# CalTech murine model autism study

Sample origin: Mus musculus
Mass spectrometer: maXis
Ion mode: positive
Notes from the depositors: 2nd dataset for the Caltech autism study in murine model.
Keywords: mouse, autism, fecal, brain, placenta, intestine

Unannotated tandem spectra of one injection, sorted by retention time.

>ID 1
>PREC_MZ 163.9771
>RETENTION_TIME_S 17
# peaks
86.029 | 2; 96.924 | 2; 104.073 | 3; 120.964 | 19; 146.081 | 3; 162.117 | 8; 163.977 | 100

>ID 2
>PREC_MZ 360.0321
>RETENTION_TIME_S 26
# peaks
120.060 | 4; 126.029 | 4; 132.105 | 7; 137.049 | 7; 137.079 | 10; 142.019 | 4; 152.055 | 10; 165.055 | 6
167.989 | 3; 176.046 | 3; 177.003 | 4; 181.007 | 3; 182.081 | 7; 184.077 | 6; 186.012 | 7; 203.229 | 7
204.032 | 3; 205.221 | 4; 233.111 | 4; 245.019 | 3; 253.925 | 4; 257.985 | 3; 270.871 | 3; 295.127 | 3
318.875 | 4; 319.063 | 3; 334.936 | 4; 360.032 | 100

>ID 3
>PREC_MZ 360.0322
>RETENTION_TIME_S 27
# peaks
113.032 | 7; 116.073 | 12; 132.100 | 13; 135.029 | 7; 135.049 | 5; 137.038 | 7; 153.045 | 8; 163.076 | 6
168.007 | 9; 182.082 | 26; 183.086 | 8; 184.077 | 13; 184.960 | 8; 187.022 | 9; 195.125 | 7; 203.995 | 6
215.972 | 6; 222.004 | 6; 257.984 | 7; 259.007 | 9; 261.094 | 6; 268.755 | 8; 270.224 | 6; 297.024 | 8
297.041 | 9; 317.010 | 9; 334.052 | 6; 360.032 | 100

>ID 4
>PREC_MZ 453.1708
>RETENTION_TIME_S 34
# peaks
84.042 | 6; 86.097 | 21; 113.036 | 7; 130.048 | 7; 132.076 | 4; 132.102 | 89; 133.103 | 8; 137.042 | 24
147.112 | 4; 148.061 | 9; 152.034 | 4; 166.053 | 6; 174.048 | 7; 176.031 | 5; 194.046 | 18; 195.048 | 5
203.254 | 4; 204.041 | 4; 212.054 | 31; 222.039 | 4; 240.050 | 6; 258.061 | 29; 276.071 | 20; 286.056 | 11
304.066 | 41; 322.074 | 100; 323.079 | 11; 327.079 | 4

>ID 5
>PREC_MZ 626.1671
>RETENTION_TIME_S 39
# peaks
102.054 | 10; 113.033 | 6; 130.048 | 27; 136.042 | 6; 148.060 | 74; 158.042 | 11; 166.049 | 5; 194.042 | 6
199.068 | 5; 212.058 | 5; 231.041 | 20; 240.052 | 6; 258.062 | 11; 259.063 | 5; 269.073 | 5; 276.074 | 7
286.055 | 7; 287.085 | 6; 304.065 | 16; 305.096 | 100; 306.099 | 7; 307.085 | 9; 322.075 | 47; 327.080 | 12
485.120 | 5; 613.159 | 33; 614.166 | 6; 623.034 | 6

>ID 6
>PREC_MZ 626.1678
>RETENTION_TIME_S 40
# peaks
102.056 | 3; 130.049 | 20; 148.059 | 54; 158.043 | 5; 194.049 | 5; 212.055 | 4; 240.053 | 7; 241.082 | 4
258.061 | 9; 269.082 | 3; 276.070 | 4; 304.065 | 4; 305.097 | 100; 306.095 | 11; 307.093 | 3; 308.081 | 3
322.076 | 36; 323.079 | 4; 484.112 | 6; 613.156 | 9; 614.155 | 6; 623.029 | 3

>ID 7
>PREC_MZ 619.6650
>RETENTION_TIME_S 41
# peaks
102.057 | 10; 130.050 | 16; 148.060 | 100; 149.062 | 15; 158.044 | 13; 177.033 | 20; 179.030 | 9; 202.045 | 13
231.044 | 31; 232.049 | 16; 235.018 | 28; 240.058 | 9; 254.924 | 9; 276.064 | 14; 288.064 | 9; 305.094 | 71
307.095 | 12; 308.084 | 9; 322.078 | 27; 355.073 | 33; 357.075 | 11; 393.973 | 9; 484.112 | 7; 538.123 | 13
541.126 | 9; 613.160 | 95; 614.164 | 19; 616.156 | 19

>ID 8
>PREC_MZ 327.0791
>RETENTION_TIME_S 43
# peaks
84.045 | 8; 113.132 | 9; 114.054 | 8; 130.051 | 11; 137.046 | 13; 138.049 | 8; 178.982 | 9; 184.009 | 10
197.985 | 13; 198.043 | 15; 201.009 | 7; 211.075 | 12; 214.108 | 9; 224.064 | 7; 224.124 | 9; 235.998 | 16
247.241 | 7; 249.989 | 7; 257.071 | 13; 262.038 | 23; 266.970 | 9; 299.254 | 8; 300.031 | 8; 307.081 | 8
312.053 | 8; 319.035 | 11; 325.073 | 10; 327.076 | 100

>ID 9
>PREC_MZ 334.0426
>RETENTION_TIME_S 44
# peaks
76.038 | 15; 84.043 | 47; 130.050 | 47; 145.057 | 19; 149.061 | 13; 153.068 | 15; 156.066 | 14; 182.990 | 20
189.080 | 16; 209.876 | 16; 212.978 | 13; 216.989 | 18; 219.048 | 14; 230.988 | 24; 234.042 | 14; 258.983 | 41
259.985 | 14; 264.939 | 41; 270.854 | 16; 271.001 | 18; 275.134 | 20; 283.017 | 16; 286.933 | 15; 303.024 | 25
304.036 | 21; 316.995 | 20; 323.175 | 14; 334.046 | 100

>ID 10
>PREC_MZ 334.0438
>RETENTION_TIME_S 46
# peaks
85.045 | 9; 130.049 | 57; 134.978 | 8; 149.062 | 16; 152.062 | 11; 173.961 | 8; 181.058 | 13; 191.041 | 12
201.990 | 9; 208.097 | 9; 212.977 | 9; 222.997 | 10; 236.951 | 13; 241.114 | 13; 256.041 | 9; 267.970 | 11
288.007 | 9; 288.069 | 20; 290.957 | 12; 297.029 | 13; 304.994 | 9; 309.901 | 8; 311.989 | 9; 316.117 | 8
326.029 | 11; 329.230 | 11; 330.945 | 9; 334.045 | 100

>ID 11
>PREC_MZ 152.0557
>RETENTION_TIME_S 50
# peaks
97.004 | 7; 128.024 | 8; 128.999 | 5; 130.024 | 5; 132.958 | 22; 134.940 | 5; 136.040 | 5; 152.054 | 100

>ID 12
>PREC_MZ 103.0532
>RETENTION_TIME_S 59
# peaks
84.962 | 6; 93.600 | 13; 99.536 | 11; 103.053 | 100

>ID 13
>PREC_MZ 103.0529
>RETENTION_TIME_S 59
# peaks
77.036 | 6; 84.960 | 4; 94.103 | 5; 103.053 | 100

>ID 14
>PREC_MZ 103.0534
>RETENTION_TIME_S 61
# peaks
85.091 | 31; 103.054 | 100

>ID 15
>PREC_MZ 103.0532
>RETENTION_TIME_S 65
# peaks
80.086 | 8; 84.960 | 11; 103.053 | 100

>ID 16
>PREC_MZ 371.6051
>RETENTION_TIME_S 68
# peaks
84.043 | 22; 102.056 | 15; 130.048 | 55; 137.047 | 34; 147.064 | 15; 177.033 | 91; 180.044 | 22; 196.064 | 15
199.068 | 22; 203.233 | 20; 208.978 | 26; 216.057 | 15; 221.005 | 37; 231.044 | 24; 233.064 | 24; 235.023 | 24
235.043 | 21; 237.971 | 64; 239.011 | 28; 307.056 | 31; 307.083 | 100; 307.117 | 22; 308.053 | 18; 308.087 | 26
315.047 | 24; 334.090 | 29; 340.083 | 36; 363.091 | 21

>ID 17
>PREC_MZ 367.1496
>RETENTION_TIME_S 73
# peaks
130.051 | 11; 137.130 | 9; 156.079 | 27; 166.082 | 11; 168.079 | 24; 170.062 | 14; 172.073 | 10; 182.060 | 10
184.074 | 17; 186.093 | 9; 188.070 | 16; 196.074 | 8; 202.083 | 10; 220.067 | 12; 222.094 | 14; 229.100 | 10
230.081 | 32; 230.182 | 9; 247.110 | 41; 254.081 | 14; 258.113 | 23; 260.090 | 8; 266.942 | 9; 276.128 | 10
337.199 | 16; 349.135 | 13; 356.213 | 10; 367.147 | 100

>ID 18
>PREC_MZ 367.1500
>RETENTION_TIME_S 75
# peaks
120.078 | 8; 132.066 | 8; 136.056 | 8; 144.078 | 8; 156.085 | 15; 170.054 | 8; 183.062 | 11; 183.142 | 9
184.072 | 23; 196.077 | 9; 202.087 | 10; 205.094 | 9; 212.070 | 17; 220.070 | 10; 229.096 | 19; 230.080 | 41
247.108 | 28; 272.095 | 8; 284.084 | 11; 289.873 | 8; 295.972 | 8; 307.071 | 11; 313.798 | 11; 331.126 | 10
332.116 | 10; 337.197 | 9; 350.117 | 10; 367.149 | 100

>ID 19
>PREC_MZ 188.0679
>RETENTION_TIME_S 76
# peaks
97.967 | 6; 98.965 | 6; 116.987 | 10; 121.027 | 7; 130.080 | 8; 132.099 | 7; 134.994 | 5; 141.959 | 6
144.046 | 4; 145.084 | 6; 145.961 | 6; 149.984 | 6; 158.012 | 14; 159.963 | 5; 164.988 | 9; 169.082 | 4
177.010 | 7; 181.980 | 5; 188.066 | 100

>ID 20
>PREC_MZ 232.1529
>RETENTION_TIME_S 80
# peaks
85.027 | 32; 98.975 | 9; 102.053 | 13; 139.976 | 12; 149.942 | 9; 150.966 | 13; 151.075 | 9; 172.975 | 9
173.080 | 8; 175.024 | 10; 176.964 | 11; 180.963 | 8; 189.989 | 17; 190.959 | 30; 190.997 | 11; 192.960 | 8
192.981 | 9; 206.010 | 10; 208.893 | 8; 209.954 | 8; 209.976 | 11; 210.013 | 8; 210.940 | 9; 213.921 | 8
214.026 | 6; 232.156 | 100

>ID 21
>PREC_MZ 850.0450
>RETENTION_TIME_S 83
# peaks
175.989 | 7; 196.235 | 5; 232.234 | 8; 232.918 | 4; 234.965 | 7; 238.957 | 5; 245.935 | 12; 272.970 | 5
320.924 | 5; 355.966 | 5; 416.875 | 6; 439.967 | 5; 472.949 | 4; 554.947 | 5; 583.971 | 5; 644.340 | 5
657.015 | 5; 661.462 | 5; 675.979 | 22; 693.984 | 6; 695.968 | 7; 726.411 | 5; 772.851 | 5; 804.094 | 5
807.999 | 100; 809.012 | 22; 810.052 | 6; 850.041 | 52

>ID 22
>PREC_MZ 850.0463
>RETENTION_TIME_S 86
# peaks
137.044 | 4; 147.120 | 5; 152.043 | 5; 175.989 | 4; 215.982 | 5; 247.936 | 4; 254.966 | 5; 295.940 | 4
337.944 | 5; 350.769 | 5; 357.952 | 4; 359.941 | 6; 451.920 | 4; 471.923 | 4; 524.896 | 4; 563.932 | 4
563.976 | 8; 586.467 | 4; 587.853 | 4; 655.991 | 4; 658.821 | 5; 675.975 | 18; 703.283 | 5; 722.430 | 5
807.921 | 6; 807.998 | 100; 809.001 | 15; 850.047 | 55

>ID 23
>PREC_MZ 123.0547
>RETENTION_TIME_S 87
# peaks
98.971 | 6; 123.055 | 100

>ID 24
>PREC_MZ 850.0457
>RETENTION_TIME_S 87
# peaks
175.987 | 5; 245.939 | 4; 289.946 | 6; 319.934 | 5; 328.964 | 3; 361.920 | 6; 427.948 | 4; 431.923 | 3
434.746 | 4; 448.964 | 4; 497.054 | 3; 543.976 | 4; 583.969 | 3; 586.407 | 4; 645.856 | 4; 655.974 | 8
675.929 | 4; 675.985 | 9; 676.997 | 8; 693.280 | 4; 773.950 | 5; 807.998 | 100; 808.252 | 3; 809.013 | 12
810.014 | 5; 813.886 | 3; 847.711 | 4; 850.047 | 38

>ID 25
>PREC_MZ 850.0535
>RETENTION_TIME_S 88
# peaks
155.994 | 5; 226.998 | 5; 236.958 | 8; 299.920 | 5; 317.944 | 3; 317.972 | 5; 359.979 | 5; 371.992 | 3
379.026 | 5; 469.974 | 3; 492.972 | 4; 503.980 | 3; 509.049 | 3; 539.997 | 3; 544.975 | 4; 621.195 | 3
639.890 | 3; 675.984 | 12; 683.457 | 5; 694.998 | 3; 696.003 | 3; 696.988 | 3; 808.004 | 100; 809.003 | 21
834.655 | 4; 846.247 | 3; 850.051 | 40

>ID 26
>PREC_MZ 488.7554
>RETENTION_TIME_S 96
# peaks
84.045 | 5; 112.042 | 5; 120.953 | 5; 129.102 | 6; 163.074 | 5; 252.070 | 8; 274.048 | 8; 275.150 | 6
280.148 | 5; 326.130 | 5; 327.153 | 5; 347.685 | 7; 355.160 | 5; 362.127 | 5; 371.203 | 6; 390.217 | 7
403.966 | 6; 405.452 | 6; 413.725 | 9; 430.226 | 5; 464.085 | 12; 477.246 | 5; 480.243 | 17; 485.903 | 5
486.068 | 19; 486.246 | 10; 487.251 | 5; 488.759 | 100

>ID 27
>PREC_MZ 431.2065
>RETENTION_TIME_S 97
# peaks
84.080 | 15; 129.100 | 20; 136.058 | 19; 137.048 | 30; 154.007 | 16; 155.045 | 15; 158.095 | 15; 189.087 | 28
217.078 | 30; 244.135 | 16; 258.142 | 19; 261.092 | 17; 280.157 | 15; 289.168 | 14; 323.165 | 18; 328.160 | 15
348.174 | 17; 359.247 | 19; 364.171 | 16; 366.386 | 14; 366.922 | 18; 408.995 | 15; 415.483 | 16; 421.418 | 15
423.218 | 21; 428.733 | 38; 429.212 | 48; 431.202 | 100

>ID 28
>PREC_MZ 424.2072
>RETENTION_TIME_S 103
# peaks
116.070 | 4; 118.063 | 4; 129.101 | 4; 130.051 | 4; 136.069 | 4; 144.080 | 5; 146.061 | 7; 155.081 | 4
159.107 | 4; 184.093 | 9; 185.094 | 4; 188.071 | 45; 189.072 | 11; 202.107 | 7; 205.074 | 6; 205.099 | 35
206.098 | 8; 220.116 | 100; 221.121 | 7; 262.120 | 4; 277.136 | 4; 283.179 | 6; 341.683 | 4; 379.964 | 4
404.137 | 4; 413.726 | 5; 422.141 | 4; 422.224 | 5

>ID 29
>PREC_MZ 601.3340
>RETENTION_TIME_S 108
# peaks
120.083 | 10; 126.057 | 9; 129.103 | 9; 136.062 | 6; 169.133 | 6; 189.084 | 10; 195.114 | 6; 199.104 | 6
213.124 | 26; 224.099 | 6; 227.099 | 7; 281.115 | 6; 310.177 | 31; 311.166 | 6; 407.225 | 25; 408.232 | 10
504.287 | 8; 585.307 | 6; 593.937 | 6; 598.062 | 8; 598.316 | 11; 598.367 | 8; 599.283 | 6; 599.329 | 12
599.534 | 6; 599.605 | 37; 599.789 | 12; 601.333 | 100

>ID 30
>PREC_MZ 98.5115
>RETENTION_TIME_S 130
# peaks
77.999 | 23; 87.004 | 96; 96.007 | 100

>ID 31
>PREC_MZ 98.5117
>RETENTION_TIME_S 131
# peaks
77.998 | 12; 87.005 | 100; 88.004 | 14; 96.007 | 5

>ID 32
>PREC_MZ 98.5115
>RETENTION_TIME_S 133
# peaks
87.003 | 100; 90.010 | 24; 96.009 | 84

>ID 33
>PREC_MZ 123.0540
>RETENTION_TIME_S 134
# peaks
87.005 | 8; 99.946 | 4; 105.071 | 6; 123.055 | 100

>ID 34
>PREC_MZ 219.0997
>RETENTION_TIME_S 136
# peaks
98.976 | 12; 113.956 | 5; 131.087 | 8; 143.082 | 8; 159.077 | 40; 172.949 | 8; 176.113 | 14; 177.003 | 7
191.121 | 10; 202.995 | 4; 203.112 | 22; 219.101 | 100

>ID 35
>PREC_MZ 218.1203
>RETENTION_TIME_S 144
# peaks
87.026 | 8; 88.038 | 5; 114.129 | 11; 172.112 | 8; 172.132 | 9; 172.948 | 9; 173.110 | 7; 199.159 | 10
201.090 | 11; 209.132 | 9; 218.121 | 100

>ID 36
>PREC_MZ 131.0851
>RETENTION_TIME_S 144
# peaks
84.079 | 10; 101.033 | 8; 105.072 | 8; 113.056 | 7; 114.089 | 10; 115.057 | 8; 128.020 | 11; 129.033 | 7
131.084 | 100

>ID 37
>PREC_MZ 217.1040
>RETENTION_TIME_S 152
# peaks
117.069 | 8; 121.118 | 12; 133.932 | 9; 133.974 | 8; 153.065 | 10; 166.939 | 6; 172.075 | 6; 173.982 | 23
174.995 | 6; 192.946 | 14; 214.076 | 7; 217.104 | 100

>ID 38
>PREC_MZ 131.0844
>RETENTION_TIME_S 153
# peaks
86.098 | 19; 90.056 | 7; 94.066 | 7; 116.065 | 9; 119.011 | 25; 128.017 | 15; 131.084 | 100

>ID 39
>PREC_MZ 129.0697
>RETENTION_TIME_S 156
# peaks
91.016 | 8; 100.034 | 8; 107.999 | 4; 113.056 | 2; 115.032 | 5; 127.050 | 4; 129.067 | 100

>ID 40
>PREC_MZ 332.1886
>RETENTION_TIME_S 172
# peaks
76.022 | 12; 113.059 | 6; 120.081 | 9; 121.099 | 8; 126.128 | 6; 138.947 | 7; 143.071 | 7; 150.065 | 8
151.056 | 5; 153.087 | 12; 165.121 | 7; 169.070 | 5; 195.086 | 7; 195.120 | 7; 200.086 | 8; 202.998 | 6
210.079 | 9; 217.077 | 8; 225.002 | 6; 228.061 | 6; 228.837 | 6; 228.866 | 7; 238.963 | 12; 244.136 | 9
296.869 | 7; 315.157 | 10; 319.945 | 6; 332.190 | 100

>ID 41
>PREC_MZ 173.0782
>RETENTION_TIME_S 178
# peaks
93.069 | 12; 99.060 | 6; 113.965 | 10; 131.930 | 13; 143.937 | 8; 149.938 | 24; 150.965 | 9; 153.958 | 12
154.937 | 19; 156.935 | 6; 173.079 | 100

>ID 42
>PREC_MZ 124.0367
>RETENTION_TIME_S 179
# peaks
105.995 | 100; 122.043 | 73; 124.038 | 92

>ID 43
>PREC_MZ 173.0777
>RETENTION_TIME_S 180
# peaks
131.927 | 23; 133.101 | 7; 149.961 | 5; 149.992 | 7; 163.025 | 7; 170.043 | 7; 173.077 | 100

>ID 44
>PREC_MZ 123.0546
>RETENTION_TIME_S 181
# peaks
108.538 | 13; 123.053 | 100

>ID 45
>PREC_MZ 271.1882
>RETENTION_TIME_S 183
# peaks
97.990 | 9; 129.008 | 8; 136.063 | 4; 148.119 | 9; 151.148 | 10; 168.987 | 5; 179.112 | 9; 186.983 | 7
192.944 | 8; 195.133 | 9; 199.987 | 8; 200.941 | 10; 207.127 | 6; 215.100 | 8; 221.036 | 8; 224.900 | 5
248.981 | 7; 251.202 | 8; 251.225 | 12; 252.203 | 6; 255.132 | 7; 255.156 | 21; 267.103 | 9; 269.219 | 11
271.189 | 100

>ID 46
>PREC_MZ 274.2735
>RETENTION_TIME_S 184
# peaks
93.072 | 8; 108.076 | 6; 135.115 | 5; 184.076 | 3; 203.029 | 5; 231.897 | 4; 233.146 | 6; 247.005 | 10
256.167 | 7; 256.266 | 21; 272.233 | 6; 274.270 | 100

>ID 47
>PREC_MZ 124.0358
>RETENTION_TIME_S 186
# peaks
77.037 | 28; 113.964 | 100

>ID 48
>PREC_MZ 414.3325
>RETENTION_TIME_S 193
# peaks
129.099 | 13; 130.100 | 8; 131.946 | 7; 142.104 | 8; 146.054 | 6; 147.108 | 11; 148.117 | 10; 161.097 | 5
205.118 | 5; 218.992 | 5; 226.080 | 5; 249.045 | 7; 254.998 | 7; 259.974 | 6; 276.251 | 8; 278.917 | 6
283.944 | 7; 291.121 | 10; 329.996 | 8; 334.992 | 6; 340.871 | 8; 344.172 | 9; 347.017 | 11; 349.005 | 7
354.080 | 14; 357.322 | 7; 371.089 | 6; 414.334 | 100

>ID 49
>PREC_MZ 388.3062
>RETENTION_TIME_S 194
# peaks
85.026 | 10; 144.100 | 4; 161.092 | 4; 177.992 | 4; 189.006 | 3; 191.175 | 4; 197.962 | 3; 211.047 | 5
211.924 | 4; 275.162 | 5; 284.935 | 5; 292.889 | 5; 298.930 | 4; 302.931 | 3; 311.173 | 5; 343.227 | 5
351.887 | 4; 364.942 | 4; 365.316 | 3; 384.873 | 5; 388.307 | 100

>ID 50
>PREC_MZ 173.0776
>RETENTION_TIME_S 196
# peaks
126.130 | 12; 128.003 | 10; 130.959 | 8; 131.008 | 11; 132.888 | 7; 142.950 | 6; 149.919 | 9; 149.938 | 27
155.063 | 7; 173.078 | 100

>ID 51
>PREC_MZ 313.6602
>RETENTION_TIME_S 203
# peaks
109.102 | 56; 121.076 | 44; 123.078 | 82; 129.074 | 67; 132.081 | 44; 160.048 | 69; 173.928 | 56; 199.851 | 47
215.118 | 100; 226.044 | 42; 234.075 | 47; 235.052 | 51; 256.123 | 47; 256.146 | 91; 265.171 | 73; 270.761 | 62
271.109 | 47; 273.038 | 51; 281.173 | 53; 284.152 | 98; 284.200 | 78; 289.035 | 71; 291.015 | 71; 294.239 | 44
297.250 | 53; 302.187 | 47; 306.104 | 62; 308.936 | 58
